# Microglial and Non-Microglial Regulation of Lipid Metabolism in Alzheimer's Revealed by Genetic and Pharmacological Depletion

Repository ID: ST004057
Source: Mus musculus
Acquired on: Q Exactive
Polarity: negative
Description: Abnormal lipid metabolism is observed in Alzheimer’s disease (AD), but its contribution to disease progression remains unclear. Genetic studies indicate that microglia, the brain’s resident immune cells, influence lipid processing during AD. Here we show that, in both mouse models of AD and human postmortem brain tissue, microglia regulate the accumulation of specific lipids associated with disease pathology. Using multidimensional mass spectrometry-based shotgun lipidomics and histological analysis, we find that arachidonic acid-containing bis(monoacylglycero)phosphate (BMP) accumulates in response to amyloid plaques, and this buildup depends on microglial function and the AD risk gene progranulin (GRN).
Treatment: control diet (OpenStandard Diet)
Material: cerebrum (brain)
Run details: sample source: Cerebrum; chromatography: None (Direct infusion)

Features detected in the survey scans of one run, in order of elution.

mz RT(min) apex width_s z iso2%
827.898 2.49 2.3e4 4 - -
940.925 2.49 2.3e4 5 - -
825.545 2.50 9.9e4 23 - -
890.929 2.50 9.1e4 15 - -
761.492 2.50 6.1e4 3 2 -
812.541 2.50 5.5e4 5 - -
907.925 2.50 3.8e4 12 - -
721.334 2.50 3.6e4 8 - -
579.276 2.50 3.5e4 20 - -
613.090 2.50 3.3e4 4 - -
788.940 2.50 3.0e4 4 - -
902.931 2.50 3.0e4 6 - -
723.476 2.50 3.0e4 7 2 -
585.451 2.50 2.9e4 7 - -
711.902 2.50 2.8e4 5 - -
713.946 2.50 2.6e4 6 - -
742.441 2.51 2.9e4 7 - -
607.470 2.51 2.1e4 5 - -
695.462 2.52 3.2e4 9 - -
602.969 2.52 2.6e4 14 - -
735.475 2.54 7.0e4 10 - -
593.422 2.54 5.1e4 8 - -
786.563 2.54 4.9e4 5 - -
926.424 2.54 4.8e4 9 - -
572.959 2.54 4.2e4 19 - -
976.782 2.54 3.7e4 14 - -
660.386 2.54 3.4e4 5 - -
722.512 2.54 3.4e4 8 - -
985.636 2.54 3.3e4 4 - -
944.822 2.54 3.3e4 6 - -
792.438 2.54 3.2e4 6 - -
720.516 2.54 2.9e4 6 - -
861.592 2.54 2.6e4 5 - -
747.978 2.56 6.2e4 7 - -
596.441 2.56 4.2e4 17 - -
801.402 2.56 2.4e4 14 - -
728.008 2.56 2.3e4 7 - -
879.498 2.57 7.4e4 12 - -
812.541 2.57 6.4e4 5 - -
809.515 2.57 4.6e4 13 - -
864.566 2.57 4.3e4 7 - -
879.603 2.57 3.8e4 7 - -
724.483 2.57 3.8e4 7 - -
774.526 2.57 3.5e4 9 - -
629.422 2.57 3.3e4 4 - -
694.762 2.57 3.0e4 3 - -
557.455 2.57 2.9e4 5 - -
836.576 2.57 2.8e4 5 - -
555.439 2.58 2.2e4 5 - -
735.978 2.59 5.2e4 12 - -
842.639 2.59 4.5e4 6 - -
944.884 2.59 3.0e4 8 - -
575.466 2.59 2.5e4 4 - -
887.608 2.59 2.0e4 6 - -
684.942 2.60 3.5e4 6 - -
607.438 2.60 3.3e4 5 - -
771.392 2.61 8.0e4 5 - -
674.947 2.61 7.4e4 6 - -
824.935 2.61 6.5e4 7 - -
741.382 2.61 6.4e4 8 - -
806.529 2.61 5.5e4 15 - -
968.941 2.61 5.4e4 7 - -
732.479 2.61 4.7e4 24 - -
581.512 2.61 4.6e4 6 - -
606.887 2.61 4.3e4 7 - -
583.471 2.61 4.1e4 18 - -
924.765 2.61 3.3e4 13 - -
800.930 2.61 3.1e4 19 - -
757.474 2.61 2.9e4 4 - -
680.955 2.62 1.0e5 18 - -
575.955 2.62 9.5e4 6 - -
660.446 2.62 9.4e4 4 - -
567.533 2.62 9.4e4 6 - -
841.635 2.62 9.4e4 6 - -
594.961 2.62 9.3e4 6 - -
960.932 2.62 9.3e4 6 - -
768.954 2.62 9.0e4 6 - -
630.958 2.62 8.9e4 6 - -
767.540 2.62 8.8e4 6 - -
942.924 2.62 8.8e4 6 - -
887.476 2.62 8.6e4 8 1 -
909.547 2.62 8.6e4 11 - -
681.441 2.62 8.6e4 6 - -
632.328 2.62 8.4e4 4 1 -
699.494 2.62 8.3e4 17 - -
724.944 2.62 8.2e4 6 - -
956.921 2.62 8.2e4 4 - -
674.482 2.62 8.1e4 6 - -
941.917 2.62 8.0e4 6 - -
673.392 2.62 7.7e4 15 - -
726.437 2.62 7.6e4 4 - -
936.935 2.62 7.3e4 18 - -
841.930 2.62 7.3e4 5 - -
567.434 2.62 7.2e4 6 - -
868.948 2.62 7.1e4 6 - -
573.327 2.62 7.0e4 6 - -
891.923 2.62 7.0e4 8 - -
668.961 2.62 7.0e4 6 - -
651.133 2.62 6.8e4 6 - -
736.483 2.62 6.5e4 6 - -
991.914 2.62 6.3e4 12 - -
728.376 2.62 6.2e4 6 - -
834.947 2.62 6.1e4 6 - -
976.927 2.62 5.6e4 8 - -
584.812 2.62 5.5e4 2 - -
718.464 2.62 5.3e4 19 - -
721.335 2.62 4.9e4 4 - -
714.505 2.62 4.8e4 5 - -
615.407 2.62 4.5e4 16 - -
785.550 2.62 4.3e4 16 - -
689.393 2.62 3.9e4 12 - -
764.521 2.62 3.8e4 18 - -
782.495 2.62 3.8e4 3 - -
787.394 2.62 3.7e4 12 - -
746.485 2.62 3.7e4 9 - -
678.402 2.62 3.7e4 10 - -
861.547 2.62 3.7e4 36 3 -
684.539 2.62 3.5e4 10 - -
796.510 2.62 3.5e4 10 - -
742.537 2.62 3.5e4 27 - -
550.947 2.62 3.5e4 6 - -
670.398 2.62 3.5e4 5 - -
721.500 2.62 3.5e4 9 - -
854.494 2.62 3.3e4 10 - -
776.557 2.62 3.3e4 5 - -
782.432 2.62 3.2e4 8 - -
892.531 2.62 3.1e4 5 - -
681.511 2.62 3.0e4 9 - -
784.985 2.62 3.0e4 8 - -
861.942 2.62 2.9e4 4 - -
973.548 2.62 2.9e4 5 - -
773.490 2.62 2.9e4 8 - -
672.952 2.62 2.8e4 10 - -
725.489 2.62 2.8e4 8 - -
833.928 2.62 2.7e4 5 - -
753.954 2.62 2.6e4 16 - -
562.311 2.62 2.4e4 10 - -
595.438 2.63 1.0e5 9 - -
703.299 2.63 8.2e4 7 - -
836.941 2.63 6.5e4 20 - -
909.423 2.63 5.8e4 3 - -
595.913 2.63 5.7e4 6 - -
975.781 2.63 5.1e4 7 - -
795.547 2.63 4.3e4 14 - -
739.379 2.63 4.3e4 12 - -
679.358 2.63 4.2e4 30 - -
860.589 2.63 4.1e4 8 - -
580.270 2.63 3.9e4 4 - -
802.956 2.63 3.7e4 11 - -
568.450 2.63 3.6e4 18 - -
760.985 2.63 3.5e4 8 - -
587.319 2.63 3.4e4 18 - -
778.573 2.63 3.4e4 6 - -
966.109 2.63 3.4e4 8 - -
605.334 2.63 3.3e4 4 - -
582.426 2.63 3.1e4 19 - -
917.486 2.63 3.0e4 8 - -
605.292 2.63 2.9e4 26 - -
827.620 2.63 2.8e4 5 - -
585.486 2.63 2.8e4 15 - -
994.939 2.63 2.7e4 3 - -
669.456 2.63 2.4e4 19 - -
812.578 2.63 2.3e4 4 - -
722.451 2.63 4.3e4 3 - -
606.944 2.63 3.2e4 6 - -
893.932 2.64 4.9e4 15 - -
617.355 2.64 4.3e4 19 - -
718.957 2.64 3.4e4 10 - -
976.421 2.64 3.1e4 16 - -
793.937 2.64 2.5e4 6 - -
674.946 2.69 6.5e4 8 - -
692.444 2.69 4.5e4 10 - -
758.531 2.69 3.7e4 13 - -
760.484 2.69 3.5e4 6 - -
557.309 2.69 3.4e4 3 - -
723.476 2.69 3.2e4 5 - -
944.884 2.69 3.2e4 9 - -
643.947 2.69 2.6e4 5 - -
633.331 2.69 2.6e4 6 - -
868.948 2.69 8.8e4 41 - -
677.447 2.69 5.2e4 2 - -
761.491 2.69 4.7e4 5 - -
663.949 2.69 4.6e4 4 - -
598.359 2.69 4.2e4 10 - -
792.438 2.69 4.2e4 11 - -
972.915 2.69 4.1e4 13 - -
948.839 2.69 4.1e4 5 - -
773.993 2.69 3.7e4 4 - -
911.889 2.69 3.2e4 7 - -
738.944 2.69 3.1e4 6 - -
801.403 2.69 3.0e4 13 - -
822.525 2.69 2.9e4 10 - -
796.985 2.69 2.9e4 4 - -
994.104 2.69 2.7e4 3 - -
852.573 2.69 2.7e4 6 - -
872.923 2.69 2.6e4 4 - -
645.386 2.69 2.5e4 7 - -
658.937 2.70 7.9e4 3 - -
618.447 2.70 3.9e4 12 - -
722.512 2.70 3.3e4 3 - -
992.417 2.70 2.7e4 7 - -
725.440 2.70 2.6e4 3 - -
887.607 2.70 2.4e4 4 - -
858.468 2.71 9.6e4 4 - -
812.540 2.71 6.7e4 8 - -
700.536 2.71 5.2e4 12 - -
667.495 2.71 4.5e4 5 - -
751.545 2.71 4.2e4 16 - -
985.637 2.71 4.0e4 8 - -
584.812 2.71 3.7e4 10 2 -
730.546 2.71 3.3e4 5 - -
653.299 2.71 3.1e4 6 - -
719.467 2.71 3.0e4 28 - -
564.326 2.71 2.5e4 7 - -
604.324 2.72 2.9e4 9 - -
890.635 2.73 7.2e4 5 - -
744.951 2.73 3.9e4 5 - -
668.443 2.73 3.3e4 5 - -
713.946 2.73 3.0e4 5 - -
716.521 2.73 3.0e4 9 - -
555.440 2.73 2.9e4 5 - -
644.473 2.73 2.5e4 7 - -
747.476 2.74 5.8e4 3 - -
994.881 2.74 3.2e4 4 - -
575.465 2.74 2.8e4 4 - -
973.548 2.74 2.6e4 5 - -
580.269 2.75 5.2e4 6 - -
601.446 2.75 3.2e4 6 - -
596.956 2.75 1.9e4 4 - -
593.950 2.76 3.9e4 10 - -
664.346 2.76 4.4e4 7 - -
773.491 2.76 3.7e4 3 - -
581.457 2.79 3.4e4 7 - -
708.945 2.80 8.0e4 11 - -
800.929 2.80 5.4e4 3 - -
734.952 2.80 5.4e4 3 - -
795.442 2.80 5.3e4 7 - -
695.906 2.80 4.5e4 6 - -
619.365 2.80 3.7e4 6 - -
994.104 2.80 3.6e4 13 - -
693.943 2.80 2.8e4 3 - -
602.969 2.80 2.7e4 13 - -
586.862 2.80 2.6e4 2 - -
618.963 2.80 2.6e4 8 - -
976.420 2.80 2.5e4 2 - -
633.940 2.80 2.3e4 4 - -
745.500 2.80 2.0e4 4 - -
812.539 2.81 5.4e4 12 - -
854.846 2.81 5.2e4 29 - -
672.952 2.81 3.9e4 6 - -
796.985 2.81 2.6e4 3 - -
604.965 2.81 2.4e4 6 - -
651.443 2.82 3.0e4 12 - -
556.947 2.82 3.0e4 10 - -
905.619 2.85 4.3e4 15 - -
806.931 2.86 9.9e4 25 - -
650.941 2.86 9.5e4 6 - -
768.954 2.86 9.2e4 22 - -
709.368 2.86 9.1e4 6 1 -
703.299 2.86 8.6e4 6 1 -
840.933 2.86 8.3e4 22 - -
750.542 2.86 8.2e4 5 - -
708.944 2.86 8.2e4 13 - -
857.928 2.86 8.1e4 4 - -
836.942 2.86 8.0e4 45 - -
658.937 2.86 7.7e4 3 - -
557.334 2.86 7.5e4 57 - -
620.864 2.86 7.4e4 16 - -
674.948 2.86 7.1e4 8 - -
827.941 2.86 6.6e4 16 - -
645.910 2.86 6.4e4 17 - -
910.550 2.86 6.2e4 5 - -
984.633 2.86 6.2e4 7 1 -
728.375 2.86 5.4e4 9 - -
976.421 2.86 5.3e4 6 - -
999.850 2.86 4.9e4 14 - -
794.947 2.86 4.8e4 8 - -
887.292 2.86 4.6e4 7 - -
613.090 2.86 4.5e4 16 - -
818.952 2.86 4.4e4 33 - -
718.957 2.86 4.0e4 10 - -
725.440 2.86 3.9e4 8 - -
802.956 2.86 3.9e4 25 - -
854.494 2.86 3.8e4 10 - -
736.948 2.86 3.7e4 4 - -
645.386 2.86 3.0e4 3 - -
668.961 2.87 7.9e4 26 - -
934.940 2.87 7.6e4 42 - -
563.955 2.87 7.5e4 13 - -
970.936 2.87 6.5e4 6 - -
730.950 2.87 5.2e4 22 - -
764.521 2.87 5.0e4 10 - -
797.531 2.87 4.9e4 5 - -
735.454 2.87 4.5e4 16 - -
724.483 2.87 4.3e4 16 - -
973.549 2.87 4.3e4 3 - -
761.949 2.87 4.3e4 8 - -
683.936 2.87 4.0e4 3 - -
842.588 2.87 3.8e4 6 - -
606.944 2.87 3.8e4 31 - -
722.451 2.87 3.4e4 15 - -
660.386 2.87 3.3e4 3 - -
597.957 2.87 3.1e4 8 - -
796.510 2.87 3.0e4 7 - -
999.652 2.87 2.5e4 3 - -
808.511 2.88 8.6e4 23 - -
770.950 2.88 7.6e4 32 - -
677.447 2.88 5.2e4 5 - -
750.480 2.88 4.2e4 12 - -
800.541 2.88 4.0e4 8 - -
638.950 2.88 3.3e4 8 - -
667.495 2.89 4.9e4 23 - -
615.376 2.89 4.7e4 30 - -
653.480 2.89 4.3e4 8 - -
742.440 2.89 3.9e4 5 - -
661.956 2.89 2.5e4 5 - -
794.544 2.90 9.8e4 9 - -
674.947 2.90 7.1e4 3 - -
811.896 2.90 5.8e4 47 - -
625.952 2.90 5.6e4 10 - -
733.934 2.90 5.5e4 19 - -
585.451 2.90 5.4e4 41 - -
788.854 2.90 5.1e4 39 - -
722.949 2.90 3.8e4 33 - -
776.558 2.90 3.7e4 5 - -
793.937 2.90 3.7e4 13 - -
557.455 2.90 3.3e4 7 - -
572.959 2.90 3.2e4 10 - -
653.961 2.90 3.2e4 16 - -
796.985 2.90 3.2e4 3 - -
677.908 2.90 3.1e4 4 - -
573.327 2.90 7.9e4 35 - -
893.931 2.90 6.1e4 6 - -
692.445 2.90 5.2e4 8 - -
778.899 2.90 4.9e4 12 - -
566.968 2.90 4.3e4 30 - -
615.406 2.90 3.9e4 14 - -
577.454 2.91 7.1e4 23 - -
861.892 2.91 4.9e4 28 - -
568.967 2.91 4.0e4 36 - -
568.410 2.91 3.5e4 4 - -
882.847 2.91 3.1e4 3 - -
643.947 2.93 3.5e4 8 - -
579.276 2.94 4.1e4 17 - -
644.958 2.96 8.2e4 32 - -
706.938 2.96 7.7e4 29 - -
739.001 2.96 5.4e4 20 - -
568.450 2.96 4.9e4 30 - -
910.936 2.96 4.1e4 10 - -
585.312 2.96 3.9e4 4 - -
773.490 2.96 3.5e4 5 - -
894.887 2.96 3.3e4 3 - -
792.543 2.96 3.2e4 9 - -
792.437 2.96 2.9e4 3 - -
810.437 2.97 4.5e4 8 - -
742.537 2.97 4.3e4 9 - -
735.978 2.97 3.8e4 4 - -
664.345 2.97 3.6e4 5 - -
736.985 2.97 5.1e4 27 - -
860.894 2.98 2.7e4 3 - -
761.898 2.99 5.9e4 10 - -
770.487 3.00 5.9e4 32 - -
720.954 3.00 4.4e4 11 - -
683.936 3.00 3.9e4 5 - -
720.516 3.00 3.7e4 17 - -
961.885 3.00 3.5e4 6 - -
556.947 3.00 3.1e4 6 - -
809.430 3.01 9.2e4 15 2 -
551.954 3.01 6.3e4 30 - -
711.901 3.01 5.0e4 20 - -
718.958 3.01 4.2e4 18 - -
788.941 3.01 4.0e4 27 - -
842.431 3.01 3.9e4 11 - -
992.417 3.01 3.8e4 12 - -
883.924 3.01 3.7e4 5 - -
751.545 3.01 3.7e4 8 - -
621.452 3.01 3.1e4 7 - -
726.499 3.01 2.8e4 4 - -
576.447 3.02 9.4e4 12 - -
656.941 3.02 9.1e4 31 - -
906.925 3.02 8.3e4 13 - -
737.993 3.02 6.1e4 20 - -
798.536 3.02 6.0e4 19 - -
612.097 3.02 6.0e4 22 - -
728.903 3.02 5.9e4 24 - -
620.960 3.02 5.8e4 9 - -
692.444 3.02 5.5e4 11 - -
724.985 3.02 5.4e4 80 - -
595.913 3.02 5.4e4 28 - -
684.942 3.02 5.4e4 9 - -
749.493 3.02 5.3e4 13 - -
672.879 3.02 5.3e4 17 - -
587.318 3.02 5.1e4 51 - -
653.299 3.02 4.1e4 15 - -
672.953 3.02 4.1e4 13 - -
878.893 3.02 4.0e4 13 - -
562.311 3.02 3.8e4 19 - -
660.386 3.02 3.8e4 5 - -
681.472 3.02 3.7e4 6 - -
882.848 3.02 3.5e4 3 - -
